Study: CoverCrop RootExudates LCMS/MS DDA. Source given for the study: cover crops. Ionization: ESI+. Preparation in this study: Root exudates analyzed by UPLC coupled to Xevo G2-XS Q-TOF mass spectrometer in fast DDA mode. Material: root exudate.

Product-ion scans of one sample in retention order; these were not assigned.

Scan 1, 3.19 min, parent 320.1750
67.059, int 14
80.056, int 8
85.066, int 9
113.063, int 100
120.096, int 8
121.094, int 12
161.094, int 12
164.098, int 8
171.102, int 30
173.099, int 17
246.150, int 8
247.117, int 8
303.145, int 14
303.195, int 9

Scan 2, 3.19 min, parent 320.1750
93.072, int 14
113.059, int 100
149.026, int 11
149.053, int 11
150.054, int 11
150.102, int 13
171.103, int 65
190.148, int 10
194.985, int 13
195.084, int 12
238.114, int 10
239.078, int 11
284.025, int 14
302.153, int 16

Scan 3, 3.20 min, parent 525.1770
96.045, int 43
120.079, int 86
120.085, int 76
124.042, int 80
125.041, int 22
151.052, int 15
221.089, int 100
221.100, int 99
222.093, int 16
243.103, int 15
243.114, int 74
244.119, int 17
269.087, int 26
269.098, int 19

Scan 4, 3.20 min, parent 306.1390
107.078, int 12
160.074, int 11
161.067, int 14
176.024, int 24
179.061, int 15
206.085, int 21
220.106, int 13
224.092, int 100
225.101, int 13
244.186, int 15
247.104, int 28
249.110, int 16
289.151, int 11
289.170, int 18

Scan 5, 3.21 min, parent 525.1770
91.056, int 10
96.045, int 8
96.051, int 6
120.082, int 61
124.036, int 11
124.043, int 31
146.063, int 7
221.093, int 100
222.094, int 8
267.118, int 7
269.098, int 15
464.164, int 5
507.061, int 6
508.160, int 6

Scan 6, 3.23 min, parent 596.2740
222.152, int 100
240.162, int 37
258.173, int 84
259.164, int 33
276.173, int 45
276.186, int 95
276.199, int 34
277.187, int 47
382.170, int 26
384.198, int 28
543.153, int 27
550.207, int 27
578.297, int 90
579.284, int 41

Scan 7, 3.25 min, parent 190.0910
91.053, int 38
115.055, int 57
119.076, int 77
132.083, int 78
144.047, int 34
146.097, int 82
146.105, int 85
147.060, int 34
147.102, int 34
148.112, int 100
149.086, int 34
162.090, int 85
162.101, int 47
175.095, int 43

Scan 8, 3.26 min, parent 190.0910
91.055, int 42
92.051, int 38
108.086, int 55
117.068, int 53
120.080, int 64
128.117, int 31
145.081, int 33
146.094, int 95
147.099, int 38
148.111, int 77
162.088, int 84
162.097, int 100
175.067, int 32
175.100, int 65

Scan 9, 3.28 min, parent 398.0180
109.068, int 6
112.044, int 7
120.066, int 5
141.087, int 7
207.080, int 11
214.180, int 7
237.099, int 5
247.088, int 6
253.022, int 8
283.022, int 6
311.009, int 7
311.030, int 16
341.088, int 5
357.020, int 100

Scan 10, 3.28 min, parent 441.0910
112.115, int 13
144.988, int 14
147.050, int 14
151.045, int 13
216.272, int 14
218.109, int 13
222.116, int 16
236.937, int 100
237.957, int 16
242.121, int 14
279.086, int 16
319.018, int 66
359.023, int 33
423.170, int 22

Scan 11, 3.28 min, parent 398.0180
112.081, int 13
126.002, int 19
133.100, int 11
136.111, int 16
194.122, int 12
251.066, int 20
285.032, int 13
302.100, int 19
311.012, int 15
352.216, int 13
357.018, int 100
358.024, int 26
363.211, int 13
375.045, int 15

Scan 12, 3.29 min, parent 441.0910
86.102, int 10
95.048, int 8
141.067, int 10
144.990, int 12
190.068, int 12
210.160, int 12
233.056, int 28
233.179, int 10
236.938, int 100
279.194, int 12
294.100, int 10
358.014, int 10
397.195, int 10
424.208, int 11

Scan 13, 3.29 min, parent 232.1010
84.040, int 28
101.016, int 49
103.059, int 25
104.965, int 31
107.048, int 26
144.081, int 34
145.104, int 37
146.101, int 40
158.096, int 46
159.115, int 62
172.116, int 62
174.127, int 52
186.127, int 100
214.087, int 35

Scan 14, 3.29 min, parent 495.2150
149.026, int 100
173.077, int 67
264.083, int 59
278.200, int 87
372.041, int 65
378.178, int 74
380.252, int 58
431.040, int 64
477.259, int 65
481.055, int 74

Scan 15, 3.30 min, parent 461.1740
98.101, int 12
116.107, int 14
131.090, int 11
153.061, int 12
154.057, int 14
174.159, int 26
225.089, int 20
266.074, int 12
287.011, int 16
309.081, int 19
333.079, int 100
334.080, int 11
371.153, int 11
401.843, int 18

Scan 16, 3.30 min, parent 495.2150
172.131, int 53
204.146, int 65
375.195, int 100
403.149, int 68
420.196, int 61
478.182, int 65

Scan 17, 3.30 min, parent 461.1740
101.041, int 25
141.093, int 15
199.933, int 20
217.128, int 21
237.157, int 24
258.049, int 14
260.183, int 24
296.078, int 57
305.072, int 14
333.079, int 100
363.000, int 16
374.179, int 20
387.946, int 18
400.169, int 15

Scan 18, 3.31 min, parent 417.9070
149.022, int 19
149.029, int 21
159.086, int 18
168.983, int 26
174.150, int 100
187.953, int 32
192.160, int 50
236.936, int 67
236.949, int 26
270.792, int 19
333.126, int 24
359.027, int 19
361.160, int 22
400.261, int 18

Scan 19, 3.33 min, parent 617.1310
173.095, int 4
479.092, int 6
479.109, int 4
480.100, int 5
497.108, int 11
498.113, int 8
509.107, int 10
527.108, int 6
553.141, int 3
563.103, int 7
581.124, int 24
581.152, int 9
599.137, int 100
600.138, int 17

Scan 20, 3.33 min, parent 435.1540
113.059, int 70
167.039, int 67
191.014, int 70
236.159, int 69
261.078, int 67
280.166, int 73
281.061, int 67
287.082, int 77
296.105, int 67
318.144, int 100
334.058, int 92
353.997, int 94
392.192, int 72
418.150, int 75

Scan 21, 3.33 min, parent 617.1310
479.094, int 9
479.113, int 2
480.099, int 5
497.108, int 10
509.097, int 6
521.114, int 3
527.110, int 6
563.109, int 3
581.127, int 21
582.122, int 2
582.141, int 3
599.140, int 100
600.134, int 18
600.161, int 6

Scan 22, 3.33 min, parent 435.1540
160.124, int 60
174.149, int 51
182.005, int 32
192.162, int 83
208.151, int 37
223.151, int 32
228.053, int 34
257.034, int 100
284.142, int 31
335.150, int 37
337.012, int 76
353.168, int 34
389.153, int 36
399.125, int 32

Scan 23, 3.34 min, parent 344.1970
89.061, int 100
133.089, int 69
134.074, int 8
137.066, int 7
149.024, int 8
151.092, int 10
176.965, int 21
204.982, int 6
217.964, int 10
217.983, int 8
220.955, int 56
221.958, int 9
240.203, int 10
317.038, int 7

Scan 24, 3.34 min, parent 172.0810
89.944, int 18
91.055, int 30
96.044, int 10
105.077, int 8
127.054, int 8
127.065, int 9
129.074, int 19
130.068, int 10
156.077, int 17
156.087, int 18
157.090, int 100
158.088, int 9
158.095, int 9
170.097, int 15

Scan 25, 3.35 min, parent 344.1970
89.059, int 92
90.063, int 11
133.086, int 100
138.091, int 7
149.031, int 17
176.966, int 14
214.132, int 8
216.961, int 12
220.953, int 44
221.964, int 12
245.093, int 11
257.980, int 6
268.119, int 15
282.097, int 25

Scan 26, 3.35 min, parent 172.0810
116.056, int 14
116.064, int 8
127.051, int 12
127.058, int 9
128.057, int 12
128.071, int 9
129.063, int 13
129.073, int 20
156.081, int 26
156.093, int 16
157.089, int 100
157.103, int 16
158.087, int 7
170.108, int 8

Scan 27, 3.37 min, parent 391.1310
139.072, int 29
217.103, int 100
256.963, int 34
258.066, int 25
261.130, int 27
262.077, int 38
271.126, int 36
280.172, int 27
287.107, int 31
298.117, int 32
314.155, int 26
320.233, int 29
345.092, int 46
362.208, int 30

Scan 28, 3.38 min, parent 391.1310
98.099, int 30
102.062, int 30
167.083, int 29
174.153, int 43
194.123, int 29
217.110, int 100
230.115, int 32
249.139, int 35
272.222, int 46
275.159, int 29
287.103, int 28
289.131, int 40
303.105, int 28
374.211, int 30

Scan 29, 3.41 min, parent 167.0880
77.040, int 6
79.058, int 8
84.956, int 32
84.962, int 100
91.059, int 15
97.034, int 13
105.067, int 10
110.058, int 12
117.056, int 8
121.076, int 7
122.096, int 5
123.068, int 6
127.057, int 14
151.058, int 6

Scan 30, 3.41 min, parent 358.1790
72.054, int 11
89.061, int 9
103.043, int 43
133.088, int 28
144.108, int 11
157.078, int 8
175.104, int 9
198.109, int 8
210.150, int 8
213.008, int 100
221.092, int 9
276.113, int 8
278.182, int 9
282.177, int 8

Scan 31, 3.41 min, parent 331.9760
100.114, int 96
128.071, int 45
143.950, int 54
157.048, int 56
158.121, int 46
184.986, int 77
197.023, int 87
206.127, int 50
218.133, int 58
245.173, int 56
259.098, int 49
270.066, int 88
315.171, int 100
315.195, int 61

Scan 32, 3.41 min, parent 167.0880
77.041, int 6
79.052, int 8
84.956, int 44
84.962, int 100
97.039, int 8
103.021, int 6
107.069, int 12
127.051, int 11
127.059, int 6
136.084, int 7
139.052, int 8
140.053, int 11
150.059, int 7
167.084, int 15

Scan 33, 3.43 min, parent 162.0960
77.040, int 14
88.025, int 25
93.076, int 11
94.065, int 11
103.057, int 12
105.069, int 7
116.049, int 8
119.062, int 7
121.091, int 13
122.093, int 6
129.069, int 7
132.080, int 22
146.099, int 100
147.110, int 8

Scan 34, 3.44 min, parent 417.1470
98.097, int 43
101.061, int 29
133.096, int 27
149.098, int 27
164.106, int 29
174.142, int 50
174.152, int 100
192.159, int 57
215.020, int 34
272.167, int 29
300.200, int 42
324.128, int 36
400.199, int 41
417.152, int 96

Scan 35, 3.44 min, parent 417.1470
119.091, int 35
127.076, int 35
153.061, int 100
156.138, int 62
163.095, int 35
174.147, int 72
192.151, int 40
192.158, int 42
245.174, int 39
259.098, int 95
286.157, int 54
289.165, int 55
334.114, int 49
340.006, int 42

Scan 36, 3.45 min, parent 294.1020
88.020, int 4
88.025, int 6
100.115, int 6
119.084, int 4
120.087, int 5
147.098, int 4
149.023, int 100
150.023, int 4
151.043, int 12
153.098, int 4
162.042, int 27
175.100, int 5
195.029, int 8
248.169, int 7

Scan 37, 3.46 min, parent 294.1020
88.021, int 7
100.113, int 13
120.084, int 7
125.066, int 12
146.075, int 8
149.024, int 100
149.032, int 41
151.041, int 9
153.094, int 9
162.043, int 48
193.183, int 7
195.029, int 11
216.146, int 9
231.155, int 7

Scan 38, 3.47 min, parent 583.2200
110.061, int 52
120.080, int 59
120.085, int 42
138.052, int 100
138.062, int 85
146.058, int 35
247.113, int 34
257.129, int 55
257.141, int 44
265.119, int 95
265.129, int 57
283.103, int 73
370.191, int 38
583.225, int 52

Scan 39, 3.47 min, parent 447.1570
95.055, int 26
111.077, int 26
128.112, int 30
174.145, int 28
222.047, int 27
245.049, int 29
261.083, int 34
348.112, int 34
357.155, int 55
358.139, int 34
417.233, int 28
429.248, int 46
430.302, int 50
447.153, int 100

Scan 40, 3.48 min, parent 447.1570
114.092, int 31
116.107, int 42
120.080, int 29
128.067, int 32
140.069, int 33
166.070, int 32
174.146, int 32
175.093, int 51
181.059, int 42
241.070, int 33
273.093, int 100
349.176, int 28
389.175, int 59
390.166, int 42

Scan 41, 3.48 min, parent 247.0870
85.030, int 45
98.980, int 3
99.014, int 5
113.024, int 100
113.032, int 17
114.026, int 5
116.036, int 7
122.049, int 4
142.083, int 3
165.073, int 3
166.092, int 5
171.071, int 3
174.133, int 4
204.146, int 3

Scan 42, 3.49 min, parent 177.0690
79.060, int 9
91.054, int 17
95.059, int 11
96.042, int 70
96.050, int 100
106.068, int 8
108.054, int 9
115.053, int 10
121.069, int 7
121.094, int 8
131.096, int 9
132.082, int 11
136.043, int 8
145.091, int 10

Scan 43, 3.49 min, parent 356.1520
138.094, int 50
143.948, int 50
144.101, int 70
149.024, int 74
149.033, int 100
158.115, int 64
167.120, int 44
189.988, int 43
217.031, int 39
237.174, int 38
248.091, int 37
285.110, int 52
296.106, int 49
311.143, int 82

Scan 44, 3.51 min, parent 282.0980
98.091, int 13
98.096, int 40
99.088, int 14
113.022, int 14
113.028, int 28
126.091, int 12
126.097, int 10
144.103, int 100
149.023, int 73
168.994, int 9
192.055, int 14
234.147, int 12
236.211, int 17
242.020, int 14

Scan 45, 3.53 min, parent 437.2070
157.148, int 18
198.155, int 17
203.059, int 16
208.150, int 17
231.118, int 14
236.076, int 16
249.204, int 17
254.178, int 18
281.150, int 16
330.081, int 19
346.132, int 17
351.208, int 14
352.153, int 14
437.205, int 100

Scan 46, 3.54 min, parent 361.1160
98.097, int 27
112.079, int 26
116.110, int 19
194.156, int 32
208.138, int 33
214.900, int 20
222.146, int 21
222.155, int 50
233.204, int 23
240.156, int 100
261.128, int 73
280.094, int 25
303.140, int 26
344.178, int 25

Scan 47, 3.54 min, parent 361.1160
69.072, int 53
72.049, int 30
94.070, int 33
156.140, int 34
156.150, int 45
194.155, int 45
222.159, int 31
240.162, int 100
258.125, int 34
261.137, int 71
274.158, int 30
280.128, int 42
299.139, int 30
344.168, int 30

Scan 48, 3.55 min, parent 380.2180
83.088, int 32
123.085, int 43
148.088, int 27
156.069, int 27
202.166, int 40
206.079, int 100
237.016, int 42
243.032, int 48
244.128, int 29
289.129, int 31
300.165, int 31
326.176, int 36
339.106, int 40
380.213, int 64

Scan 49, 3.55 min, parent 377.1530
112.112, int 54
123.070, int 50
163.127, int 100
165.110, int 61
191.124, int 78
216.141, int 46
232.058, int 56
233.121, int 44
252.008, int 61
275.112, int 54
277.164, int 89
278.141, int 64
347.166, int 53
359.185, int 72

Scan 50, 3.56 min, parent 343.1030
74.026, int 42
151.075, int 56
159.087, int 59
168.101, int 64
191.130, int 37
209.172, int 48
213.067, int 100
214.070, int 39
214.091, int 39
223.085, int 45
282.210, int 75
325.165, int 42
326.206, int 40
328.129, int 42

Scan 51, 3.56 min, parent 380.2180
97.053, int 52
110.073, int 61
136.086, int 100
175.080, int 52
213.075, int 67
217.098, int 52
222.051, int 59
251.092, int 49
265.158, int 54
280.194, int 68
310.194, int 52
335.137, int 61
339.171, int 70
363.220, int 90

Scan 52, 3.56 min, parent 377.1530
99.052, int 100
133.068, int 70
160.061, int 61
161.063, int 37
177.043, int 44
231.093, int 47
248.156, int 37
261.108, int 49
261.146, int 51
264.152, int 35
286.197, int 43
295.088, int 39
318.223, int 47
319.138, int 37

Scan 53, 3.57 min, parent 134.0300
63.020, int 12
77.037, int 29
78.048, int 24
79.053, int 13
89.041, int 14
102.963, int 6
107.048, int 100
108.057, int 12
115.055, int 19
116.041, int 7
116.057, int 12
117.057, int 32
117.068, int 11
118.066, int 8

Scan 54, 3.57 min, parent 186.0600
56.056, int 53
70.984, int 42
103.052, int 44
104.052, int 31
130.031, int 44
130.062, int 68
133.073, int 60
143.072, int 52
144.091, int 60
156.079, int 95
171.098, int 40
172.104, int 56
184.077, int 100
184.086, int 54

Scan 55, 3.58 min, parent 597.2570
238.174, int 65
310.178, int 73
341.058, int 45
367.868, int 70
371.228, int 53
372.001, int 52
392.233, int 55
449.216, int 43
454.181, int 55
473.176, int 58
510.963, int 60
530.083, int 100
553.140, int 53
580.128, int 55

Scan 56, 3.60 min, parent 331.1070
88.078, int 16
143.076, int 11
148.080, int 15
157.051, int 22
157.084, int 13
215.052, int 31
227.083, int 30
227.091, int 100
228.095, int 18
228.109, int 15
242.186, int 12
250.105, int 13
273.096, int 80
274.100, int 18

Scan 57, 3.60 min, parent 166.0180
77.039, int 12
78.041, int 8
84.942, int 10
84.956, int 31
84.963, int 100
91.052, int 9
91.063, int 9
93.056, int 7
105.036, int 10
109.053, int 19
121.026, int 15
121.070, int 10
124.073, int 7
149.030, int 9

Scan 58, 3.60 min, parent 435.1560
137.114, int 18
154.126, int 29
175.151, int 17
182.160, int 19
185.084, int 22
197.027, int 36
252.192, int 36
252.206, int 100
261.133, int 31
268.054, int 16
295.995, int 32
315.145, int 36
336.024, int 17
400.256, int 26

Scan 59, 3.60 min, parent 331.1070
74.024, int 13
84.064, int 12
135.120, int 19
139.074, int 13
141.099, int 17
154.081, int 14
157.083, int 23
215.055, int 35
217.124, int 30
227.092, int 100
260.096, int 17
273.093, int 85
300.079, int 15
313.211, int 37

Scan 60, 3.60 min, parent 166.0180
55.065, int 6
77.042, int 6
79.052, int 5
84.938, int 4
84.962, int 100
91.057, int 6
105.045, int 4
107.024, int 5
107.076, int 6
109.054, int 13
121.028, int 12
139.050, int 4
149.025, int 5
152.060, int 9
